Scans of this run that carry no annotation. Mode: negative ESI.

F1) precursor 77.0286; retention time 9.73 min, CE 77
Ion m/z	Int.
77.0286	999
60.4322	44
47.4653	42
75.0537	37

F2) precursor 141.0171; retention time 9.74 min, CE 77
Ion m/z	Int.
59.0139	999

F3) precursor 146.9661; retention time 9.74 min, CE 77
Ion m/z	Int.
61.9885	999
45.9935	47

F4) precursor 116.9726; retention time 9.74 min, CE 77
Ion m/z	Int.
59.0141	999
73.0297	711
99.9259	692
78.0061	442
100.0370	440

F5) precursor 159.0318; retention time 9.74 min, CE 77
Ion m/z	Int.
77.0287	999
116.9287	380
59.0140	360
99.9263	217
114.9495	170
61.9886	149

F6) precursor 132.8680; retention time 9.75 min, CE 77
Ion m/z	Int.
132.8683	999
94.9653	46
109.2101	46
60.6605	45
72.4327	43
79.1387	43

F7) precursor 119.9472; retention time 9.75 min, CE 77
Ion m/z	Int.
61.9885	999
77.9698	65
45.9935	43

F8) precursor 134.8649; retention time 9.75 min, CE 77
Ion m/z	Int.
134.8656	999
82.0266	44
53.1343	42
66.3875	40
67.3907	36

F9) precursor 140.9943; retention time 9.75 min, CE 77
Ion m/z	Int.
59.0139	999

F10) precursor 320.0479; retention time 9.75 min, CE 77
Ion m/z	Int.
61.9885	999
74.0249	981
94.4128	980
58.5248	971
63.0479	971
263.5455	941
108.8167	940

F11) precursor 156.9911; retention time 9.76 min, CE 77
Ion m/z	Int.
59.0139	999
122.0507	46
65.9527	43
46.9119	39

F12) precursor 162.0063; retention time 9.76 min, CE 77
Ion m/z	Int.
61.9885	999
82.0430	73
58.0859	73
92.0949	68
67.0210	65

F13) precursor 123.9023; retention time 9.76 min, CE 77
Ion m/z	Int.
123.9023	999
88.5849	90
115.4242	89
91.1589	85
63.7987	77
76.1218	74
44.8829	68

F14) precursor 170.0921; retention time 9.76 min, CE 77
Ion m/z	Int.
153.0661	999
67.6485	682
67.4298	661
59.3624	640
83.0843	636
47.7903	632
58.9677	619
77.2397	590
61.8328	557

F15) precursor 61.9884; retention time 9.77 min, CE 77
Ion m/z	Int.
61.9885	999
45.9935	60

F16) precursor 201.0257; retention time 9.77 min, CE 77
Ion m/z	Int.
59.0139	999
157.0364	60
201.0260	56

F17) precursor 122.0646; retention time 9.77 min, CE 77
Ion m/z	Int.
76.0316	999
61.9884	338
122.0647	174

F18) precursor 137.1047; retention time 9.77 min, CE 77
Ion m/z	Int.
137.1049	999
75.0460	72

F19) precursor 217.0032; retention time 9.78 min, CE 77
Ion m/z	Int.
59.0139	999
174.9933	319
217.0036	150
60.9822	35
200.8861	31

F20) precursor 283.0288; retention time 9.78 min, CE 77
Ion m/z	Int.
59.0140	999
201.0262	692
169.8670	264

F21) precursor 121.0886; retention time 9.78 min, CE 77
Ion m/z	Int.
121.0889	999
110.7505	131
42.7848	128
45.1819	125

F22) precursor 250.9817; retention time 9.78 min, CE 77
Ion m/z	Int.
94.1032	999
72.2330	945
61.5381	752
200.1562	703
85.1157	687

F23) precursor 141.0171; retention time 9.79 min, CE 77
Ion m/z	Int.
59.0139	999

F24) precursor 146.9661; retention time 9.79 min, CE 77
Ion m/z	Int.
61.9885	999
45.9936	44

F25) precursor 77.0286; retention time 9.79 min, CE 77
Ion m/z	Int.
77.0286	999
47.5284	12

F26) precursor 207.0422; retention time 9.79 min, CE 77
Ion m/z	Int.
61.9884	999
122.0644	144
48.4095	67
95.7136	59
47.6941	56

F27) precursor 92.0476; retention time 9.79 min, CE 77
Ion m/z	Int.
92.0476	999
82.7059	95
45.1322	87
74.6417	78
47.3312	75
49.1693	68

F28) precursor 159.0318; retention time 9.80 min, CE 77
Ion m/z	Int.
77.0286	999
59.0139	187
116.9289	180
61.9885	125
114.9497	107
99.9265	64
68.0744	35
129.1047	34

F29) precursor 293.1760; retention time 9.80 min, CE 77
Ion m/z	Int.
221.1550	999
220.1481	475
236.1058	470
192.1163	124
80.9720	109

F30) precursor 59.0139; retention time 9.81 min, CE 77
Ion m/z	Int.
59.0139	999
45.2484	281

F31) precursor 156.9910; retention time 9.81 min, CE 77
Ion m/z	Int.
59.0139	999
58.5459	43
61.6518	41

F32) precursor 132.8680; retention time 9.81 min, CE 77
Ion m/z	Int.
132.8680	999
112.6250	36

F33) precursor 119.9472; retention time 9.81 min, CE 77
Ion m/z	Int.
61.9885	999
66.9485	63
40.8807	61
42.1396	58

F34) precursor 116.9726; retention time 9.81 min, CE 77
Ion m/z	Int.
99.9260	999
59.0140	548
73.0297	520

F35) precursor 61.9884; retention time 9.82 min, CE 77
Ion m/z	Int.
61.9885	999
45.9935	72

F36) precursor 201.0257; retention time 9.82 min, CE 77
Ion m/z	Int.
59.0139	999
157.0364	70
201.0260	50

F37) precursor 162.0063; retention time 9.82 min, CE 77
Ion m/z	Int.
61.9885	999
77.3036	139
155.6799	124
73.1726	114
125.0650	108
59.9634	103

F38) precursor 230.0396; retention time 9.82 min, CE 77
Ion m/z	Int.
61.9885	999
145.0621	228
127.0521	85
75.0681	75

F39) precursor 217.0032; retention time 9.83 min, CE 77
Ion m/z	Int.
59.0139	999
174.9928	308
217.0031	78
133.8688	39

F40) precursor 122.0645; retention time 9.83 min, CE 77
Ion m/z	Int.
76.0315	999
61.9885	555
122.0648	297
96.2132	87
41.5270	74
104.1940	72
62.6180	72
44.0807	68

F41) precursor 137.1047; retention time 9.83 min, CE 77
Ion m/z	Int.
137.1046	999
42.3625	79

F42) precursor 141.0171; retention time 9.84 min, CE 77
Ion m/z	Int.
59.0139	999

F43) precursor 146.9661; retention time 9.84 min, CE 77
Ion m/z	Int.
61.9885	999
45.9936	39

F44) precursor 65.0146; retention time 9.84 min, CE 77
Ion m/z	Int.
65.0146	999
58.0306	55

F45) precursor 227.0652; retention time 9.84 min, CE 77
Ion m/z	Int.
145.0621	999
127.0519	407
128.0363	238
105.1060	165

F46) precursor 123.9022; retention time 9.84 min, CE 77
Ion m/z	Int.
123.9023	999
109.5233	78
42.7702	74
46.4780	72

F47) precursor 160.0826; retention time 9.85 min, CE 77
Ion m/z	Int.
160.0827	999
98.0631	569
143.0557	346
96.9445	227
115.0898	220
132.8524	188

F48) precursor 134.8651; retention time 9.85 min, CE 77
Ion m/z	Int.
134.8656	999
74.1291	51
63.9054	45
68.1969	45
52.5380	44
75.8411	42
42.6063	40
92.8740	40
56.6587	39
53.7902	37

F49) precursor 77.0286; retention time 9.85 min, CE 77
Ion m/z	Int.
77.0286	999
49.3344	17
53.6626	16
44.6008	16
48.7395	16
66.7897	15
42.2808	15
60.4009	14

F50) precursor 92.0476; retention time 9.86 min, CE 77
Ion m/z	Int.
92.0477	999
65.0145	157
84.4205	86
55.5879	81
58.1634	79

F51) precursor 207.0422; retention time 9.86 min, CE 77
Ion m/z	Int.
61.9884	999
122.0644	149
95.0536	110
154.8037	108

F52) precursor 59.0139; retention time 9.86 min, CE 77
Ion m/z	Int.
59.0140	999
49.8520	214

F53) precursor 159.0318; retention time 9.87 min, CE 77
Ion m/z	Int.
77.0287	999
116.9289	660
59.0140	445
99.9257	305
114.9493	223

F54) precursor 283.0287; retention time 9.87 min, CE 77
Ion m/z	Int.
59.0140	999
201.0262	372
201.4816	244
93.2838	234

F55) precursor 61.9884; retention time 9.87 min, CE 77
Ion m/z	Int.
61.9885	999
45.9935	63

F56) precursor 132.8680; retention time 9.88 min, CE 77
Ion m/z	Int.
132.8682	999
81.7156	48
46.9994	47
45.6507	44
96.5507	44
59.0986	42
83.1401	42
48.8796	38
65.5871	37

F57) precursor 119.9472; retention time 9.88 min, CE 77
Ion m/z	Int.
61.9885	999
51.0546	47

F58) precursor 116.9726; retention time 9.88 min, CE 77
Ion m/z	Int.
99.9261	999
73.0298	815
59.0141	555

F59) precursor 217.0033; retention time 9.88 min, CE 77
Ion m/z	Int.
59.0139	999
174.9929	347
217.0033	152

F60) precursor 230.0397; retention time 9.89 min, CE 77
Ion m/z	Int.
61.9885	999
145.0621	157
127.0520	86
56.0234	39

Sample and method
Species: Escherichia coli
Instrument: Thermo Orbitrap Exploris 240
Preparation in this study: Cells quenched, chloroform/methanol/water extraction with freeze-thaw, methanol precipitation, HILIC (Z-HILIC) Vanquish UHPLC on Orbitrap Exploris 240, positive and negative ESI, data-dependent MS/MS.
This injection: time: 2 h; material: bacterial cell pellet; dose: 4x MIC; strain: clinical isolate
Title: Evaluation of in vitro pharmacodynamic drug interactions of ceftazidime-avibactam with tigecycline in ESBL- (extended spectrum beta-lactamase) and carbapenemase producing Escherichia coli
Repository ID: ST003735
